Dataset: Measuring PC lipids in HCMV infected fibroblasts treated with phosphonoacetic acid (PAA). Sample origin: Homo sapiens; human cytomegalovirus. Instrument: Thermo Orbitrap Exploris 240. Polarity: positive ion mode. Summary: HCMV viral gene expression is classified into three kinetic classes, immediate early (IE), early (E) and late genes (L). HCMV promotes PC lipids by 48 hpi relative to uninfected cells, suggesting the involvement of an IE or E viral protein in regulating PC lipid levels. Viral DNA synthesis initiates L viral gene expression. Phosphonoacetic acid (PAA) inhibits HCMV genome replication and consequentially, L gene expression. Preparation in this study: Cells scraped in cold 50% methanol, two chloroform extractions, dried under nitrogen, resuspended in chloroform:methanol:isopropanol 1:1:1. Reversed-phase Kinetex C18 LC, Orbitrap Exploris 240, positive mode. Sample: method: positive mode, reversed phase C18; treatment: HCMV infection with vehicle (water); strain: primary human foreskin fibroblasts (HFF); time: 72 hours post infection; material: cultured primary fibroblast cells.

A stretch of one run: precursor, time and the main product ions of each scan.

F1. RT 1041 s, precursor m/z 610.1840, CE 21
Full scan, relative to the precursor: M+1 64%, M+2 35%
mz | 73.0467 | 203.0708 | 221.0846 | 229.1688 | 239.0951 | 281.0504 | 355.0699 | 364.7482 | 537.5361 | 610.1840
relative abundance | 13 | 11 | 16 | 9 | 10 | 11 | 99 | 10 | 18 | 100

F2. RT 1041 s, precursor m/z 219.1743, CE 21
mz | 66.9939 | 85.9023 | 103.9280 | 111.0324 | 159.8940 | 219.1743
relative abundance | 2 | 2 | 3 | 2 | 2 | 100

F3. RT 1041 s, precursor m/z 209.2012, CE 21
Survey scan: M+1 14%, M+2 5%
mz | 149.0233 | 209.2010
relative abundance | 4 | 100

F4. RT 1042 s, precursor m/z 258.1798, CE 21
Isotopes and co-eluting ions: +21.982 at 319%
mz | 61.9616 | 82.0097 | 196.0050 | 213.8886 | 258.1789
relative abundance | 3 | 3 | 6 | 3 | 100

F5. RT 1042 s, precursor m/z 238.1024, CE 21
mz | 65.8846 | 67.0296 | 102.1277 | 131.0856 | 132.0887 | 156.2003 | 202.0895 | 236.1431
relative abundance | 33 | 46 | 62 | 100 | 68 | 34 | 64 | 36

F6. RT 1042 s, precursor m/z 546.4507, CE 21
mz | 156.1383 | 194.9562 | 197.8492 | 229.0799 | 304.9256 | 364.2489
relative abundance | 100 | 31 | 33 | 38 | 31 | 34

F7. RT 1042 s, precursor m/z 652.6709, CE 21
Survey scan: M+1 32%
mz | 88.1120 | 523.4906 | 532.4659 | 542.7581 | 562.9353 | 565.5642 | 574.4438 | 639.5579 | 652.6715
relative abundance | 100 | 9 | 8 | 8 | 8 | 10 | 8 | 9 | 38

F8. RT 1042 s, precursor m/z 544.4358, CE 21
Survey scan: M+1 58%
mz | 95.0249 | 227.0835 | 263.7821 | 268.3320 | 285.9516 | 330.0501 | 503.3323
relative abundance | 86 | 100 | 91 | 77 | 82 | 84 | 96

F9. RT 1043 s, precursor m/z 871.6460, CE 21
mz | 129.8340 | 131.9950 | 164.1425 | 209.2012 | 322.1013 | 678.7441 | 727.8336 | 775.6841
relative abundance | 9 | 10 | 10 | 100 | 10 | 11 | 11 | 10

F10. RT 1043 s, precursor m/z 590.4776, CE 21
mz | 64.9775 | 74.0583 | 102.1277 | 248.9599 | 281.0203 | 521.2487
relative abundance | 16 | 14 | 100 | 14 | 13 | 17

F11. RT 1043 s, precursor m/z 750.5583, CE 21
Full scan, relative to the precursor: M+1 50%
mz | 88.1120 | 607.3887 | 663.4547 | 750.5581
relative abundance | 100 | 1 | 1 | 57

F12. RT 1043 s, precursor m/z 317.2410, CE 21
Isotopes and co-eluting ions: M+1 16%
mz | 71.9969 | 102.1276 | 181.9357 | 206.1789
relative abundance | 9 | 100 | 9 | 12

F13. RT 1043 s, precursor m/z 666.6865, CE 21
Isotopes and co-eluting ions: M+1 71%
mz | 101.9398 | 102.1277 | 194.2508 | 209.1981 | 255.7286 | 554.3394 | 565.5663 | 610.4005 | 666.6873
relative abundance | 5 | 100 | 5 | 6 | 5 | 7 | 17 | 9 | 23

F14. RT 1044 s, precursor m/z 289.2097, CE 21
mz | 72.9350 | 88.1121 | 237.2494 | 238.8658 | 243.0286
relative abundance | 12 | 100 | 11 | 12 | 11

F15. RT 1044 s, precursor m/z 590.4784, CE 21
mz | 81.0762 | 102.1277 | 145.9448 | 162.1131 | 163.1562 | 203.0699 | 269.1105 | 277.8444 | 443.2474
relative abundance | 29 | 100 | 23 | 27 | 26 | 27 | 29 | 31 | 26

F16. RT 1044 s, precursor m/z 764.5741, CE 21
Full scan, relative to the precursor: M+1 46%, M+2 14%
mz | 102.1276 | 607.3904 | 663.4533 | 764.5737
relative abundance | 100 | 1 | 1 | 37

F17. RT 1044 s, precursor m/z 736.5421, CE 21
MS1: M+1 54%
mz | 81.9961 | 84.0519 | 95.0152 | 97.9509 | 222.1582 | 340.6631 | 474.9254 | 495.2668 | 527.2029 | 543.2866 | 551.3266 | 607.3904 | 663.4529 | 736.5426
relative abundance | 3 | 3 | 3 | 3 | 3 | 3 | 3 | 4 | 2 | 3 | 9 | 10 | 12 | 100

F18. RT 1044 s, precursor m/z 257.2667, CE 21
mz | 188.9291 | 195.0134 | 196.0054 | 257.2668
relative abundance | 1 | 2 | 2 | 100

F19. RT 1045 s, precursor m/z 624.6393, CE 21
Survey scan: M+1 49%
mz | 88.1120 | 166.1357 | 275.7695 | 295.1036 | 349.6996 | 410.4018 | 513.2573 | 538.8574 | 569.3191
relative abundance | 100 | 15 | 15 | 23 | 15 | 14 | 37 | 15 | 20

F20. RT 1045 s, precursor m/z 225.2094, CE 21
mz | 88.1120 | 100.1121 | 102.1277 | 217.8963
relative abundance | 15 | 76 | 100 | 7

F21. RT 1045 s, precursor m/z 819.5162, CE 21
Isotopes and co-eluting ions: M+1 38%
mz | 91.9487 | 148.1718 | 156.1748 | 175.0249 | 193.8458 | 202.0899 | 487.8890
relative abundance | 55 | 58 | 100 | 55 | 67 | 97 | 67

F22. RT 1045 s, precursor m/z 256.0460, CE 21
mz | 125.1072 | 157.0792 | 194.0093 | 256.0460
relative abundance | 8 | 7 | 58 | 100

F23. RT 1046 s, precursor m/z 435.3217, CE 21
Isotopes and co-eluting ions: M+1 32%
mz | 54.0703 | 67.9436 | 80.9227 | 353.0109 | 388.3112 | 435.3250
relative abundance | 23 | 24 | 26 | 26 | 26 | 100

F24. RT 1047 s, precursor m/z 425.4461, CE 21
mz | 52.2682 | 65.4002 | 143.6385 | 146.6533 | 147.1189 | 158.6166 | 261.0068 | 353.0521
relative abundance | 87 | 86 | 100 | 90 | 93 | 93 | 80 | 89

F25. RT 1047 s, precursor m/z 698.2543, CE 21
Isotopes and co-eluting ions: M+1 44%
mz | 97.0625 | 98.9949 | 101.0036 | 102.1277 | 112.0163 | 221.0845 | 225.0431 | 239.0946 | 248.0942 | 258.7586 | 266.7626 | 342.3773 | 369.1216 | 518.5329 | 698.2571
relative abundance | 17 | 18 | 20 | 34 | 17 | 41 | 31 | 24 | 16 | 16 | 17 | 19 | 30 | 16 | 100

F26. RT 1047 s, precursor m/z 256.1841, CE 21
mz | 125.1073 | 194.0092 | 256.1840
relative abundance | 1 | 4 | 100

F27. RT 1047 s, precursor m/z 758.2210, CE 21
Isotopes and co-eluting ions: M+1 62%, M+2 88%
mz | 82.0204 | 149.0450 | 221.0849 | 225.0437 | 239.0949 | 272.7997 | 281.0511 | 299.0617 | 326.9669 | 341.0173 | 355.0710 | 359.0280 | 415.0371 | 429.0874 | 439.7719 | 447.4857 | 503.1074 | 554.5482 | 758.2214
relative abundance | 2 | 9 | 5 | 5 | 4 | 2 | 9 | 26 | 3 | 5 | 11 | 12 | 10 | 8 | 2 | 2 | 6 | 2 | 100

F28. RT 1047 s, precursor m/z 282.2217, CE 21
mz | 50.9073 | 58.9994 | 71.0648 | 205.8465 | 235.1330 | 282.2218
relative abundance | 3 | 3 | 3 | 4 | 3 | 100

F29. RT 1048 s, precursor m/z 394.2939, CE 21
mz | 72.0890 | 111.9398 | 149.0237 | 151.0275 | 209.1176 | 331.1375
relative abundance | 30 | 31 | 34 | 28 | 100 | 33

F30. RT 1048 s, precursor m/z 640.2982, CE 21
mz | 102.1277 | 143.9853 | 482.5524 | 538.5401 | 576.0880
relative abundance | 100 | 15 | 14 | 17 | 14

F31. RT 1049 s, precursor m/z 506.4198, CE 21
mz | 59.0594 | 113.9002 | 123.8558 | 159.1126 | 332.7516 | 469.3658
relative abundance | 81 | 84 | 87 | 99 | 97 | 100

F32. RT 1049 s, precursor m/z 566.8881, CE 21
mz | 108.0612 | 152.1535 | 158.9641 | 180.0838 | 281.2946 | 282.2794 | 283.2823 | 299.3056 | 300.3100 | 309.3263 | 310.3099 | 310.3311 | 311.3135 | 327.3363 | 328.3396 | 342.9774 | 430.9155 | 524.6020
relative abundance | 44 | 46 | 55 | 47 | 71 | 97 | 86 | 63 | 69 | 70 | 51 | 45 | 100 | 63 | 44 | 39 | 41 | 42

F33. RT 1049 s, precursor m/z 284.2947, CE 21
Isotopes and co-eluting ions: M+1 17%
mz | 284.0560 | 284.2946
relative abundance | 1 | 100

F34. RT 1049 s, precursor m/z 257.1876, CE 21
mz | 62.0180 | 107.9253 | 117.0036 | 195.0122 | 196.0055 | 227.1803 | 257.1875
relative abundance | 1 | 1 | 1 | 2 | 1 | 1 | 100

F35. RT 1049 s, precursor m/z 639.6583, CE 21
mz | 70.9466 | 71.0979 | 89.9047 | 102.1277 | 103.1311 | 115.0138 | 126.8973 | 176.8711 | 294.7143 | 295.9697 | 426.0831 | 434.6635 | 492.1826 | 639.6602
relative abundance | 13 | 15 | 12 | 100 | 25 | 12 | 14 | 14 | 14 | 13 | 13 | 12 | 12 | 21

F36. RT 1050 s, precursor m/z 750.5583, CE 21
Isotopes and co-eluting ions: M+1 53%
mz | 87.0488 | 88.1122 | 89.1155 | 124.9077 | 269.9362 | 364.1433 | 391.1424 | 404.3769
relative abundance | 23 | 100 | 30 | 29 | 24 | 21 | 19 | 22

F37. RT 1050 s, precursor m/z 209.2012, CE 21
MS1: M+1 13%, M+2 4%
mz | 149.0233 | 209.2011
relative abundance | 4 | 100

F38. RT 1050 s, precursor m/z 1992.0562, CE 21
mz | 159.0607 | 202.0896 | 218.7884 | 267.4294 | 279.5245 | 405.3094 | 565.3801 | 669.5433 | 1364.1072 | 1443.4915
relative abundance | 48 | 100 | 43 | 47 | 56 | 66 | 48 | 55 | 64 | 60

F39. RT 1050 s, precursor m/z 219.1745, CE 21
mz | 164.0832 | 178.2265 | 219.1743
relative abundance | 2 | 2 | 100

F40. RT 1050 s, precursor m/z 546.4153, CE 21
mz | 62.9048 | 107.1182 | 109.0394 | 156.1382 | 193.0846 | 344.0741 | 388.9156 | 486.9854 | 518.7888
relative abundance | 46 | 41 | 46 | 100 | 47 | 50 | 50 | 45 | 47

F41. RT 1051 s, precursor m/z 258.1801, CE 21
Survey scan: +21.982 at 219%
mz | 187.8637 | 196.0052 | 258.1789
relative abundance | 3 | 8 | 100

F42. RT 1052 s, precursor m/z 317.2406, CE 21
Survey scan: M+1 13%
mz | 78.8803 | 102.1277 | 119.9805
relative abundance | 13 | 100 | 13

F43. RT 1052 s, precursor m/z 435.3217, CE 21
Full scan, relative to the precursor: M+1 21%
mz | 64.0246 | 138.9760 | 206.9254 | 223.8298 | 236.1962 | 253.1341
relative abundance | 86 | 100 | 78 | 81 | 91 | 92

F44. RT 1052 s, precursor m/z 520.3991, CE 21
mz | 123.0831 | 137.1540 | 161.0742 | 245.1423 | 267.1295 | 468.0002
relative abundance | 77 | 100 | 88 | 93 | 89 | 93

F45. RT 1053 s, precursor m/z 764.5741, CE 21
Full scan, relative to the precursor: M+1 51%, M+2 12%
mz | 102.1277 | 663.4518 | 764.5741
relative abundance | 100 | 1 | 37

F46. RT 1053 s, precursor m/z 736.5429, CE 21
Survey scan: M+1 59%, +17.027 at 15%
mz | 81.9577 | 229.2441 | 312.1812 | 368.9638 | 397.1880 | 454.6739 | 473.1650 | 495.2651 | 496.3724 | 551.3289 | 607.3903 | 615.8228 | 663.4533 | 712.3052 | 736.5425
relative abundance | 3 | 3 | 3 | 3 | 3 | 3 | 3 | 4 | 3 | 7 | 10 | 3 | 18 | 3 | 100

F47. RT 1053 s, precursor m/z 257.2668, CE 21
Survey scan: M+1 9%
mz | 102.0912 | 131.8764 | 145.1038 | 162.0783 | 194.0091 | 195.0126 | 196.0056 | 257.2668
relative abundance | 1 | 1 | 1 | 1 | 1 | 2 | 1 | 100

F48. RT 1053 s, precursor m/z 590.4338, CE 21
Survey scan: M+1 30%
mz | 64.9774 | 66.9605 | 102.1276 | 157.0428 | 165.1016 | 309.0557 | 517.1465 | 549.9786
relative abundance | 14 | 13 | 100 | 14 | 13 | 12 | 12 | 14

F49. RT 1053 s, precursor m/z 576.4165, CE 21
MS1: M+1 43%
mz | 88.1119 | 102.1277 | 193.0694 | 479.8021 | 576.4188
relative abundance | 100 | 90 | 13 | 14 | 49

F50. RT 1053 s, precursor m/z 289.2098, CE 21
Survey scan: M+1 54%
mz | 87.8805 | 88.1120 | 129.8963 | 183.9738 | 202.8848 | 219.2701 | 282.7984
relative abundance | 10 | 100 | 10 | 10 | 10 | 13 | 11

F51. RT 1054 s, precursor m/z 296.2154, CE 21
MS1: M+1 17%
mz | 125.1073 | 207.1856 | 296.2155
relative abundance | 19 | 44 | 100
